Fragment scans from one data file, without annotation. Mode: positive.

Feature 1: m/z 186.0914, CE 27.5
mass/charge	Relative
186.0914	1000

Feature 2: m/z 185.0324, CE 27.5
mass/charge	Relative
58.0686	108
119.0191	544
120.0202	513
121.0164	436
139.1057	223
141.8922	149
144.0323	1000
162.0424	181
185.0312	134

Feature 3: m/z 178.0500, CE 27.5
mass/charge	Relative
146.0311	12
160.0391	51
178.0498	1000

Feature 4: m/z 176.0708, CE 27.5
mass/charge	Relative
130.0654	1000
176.0710	76

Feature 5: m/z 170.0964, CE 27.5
mass/charge	Relative
170.0964	1000

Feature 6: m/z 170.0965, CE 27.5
mass/charge	Relative
110.0063	5
124.0768	6
125.0152	21
128.9508	31
145.1229	5
170.0964	1000

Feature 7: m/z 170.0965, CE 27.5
mass/charge	Relative
170.0965	1000

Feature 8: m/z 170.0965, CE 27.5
mass/charge	Relative
125.0156	6
128.9512	5
170.0965	1000

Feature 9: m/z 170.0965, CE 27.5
mass/charge	Relative
170.0964	1000

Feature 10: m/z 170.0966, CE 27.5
mass/charge	Relative
170.0965	1000

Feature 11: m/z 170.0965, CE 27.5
mass/charge	Relative
128.9508	6
170.0965	1000

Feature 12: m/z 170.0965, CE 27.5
mass/charge	Relative
170.0964	1000

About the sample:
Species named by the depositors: Selaginella moellendorffii
Acquired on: Q Exactive
Study: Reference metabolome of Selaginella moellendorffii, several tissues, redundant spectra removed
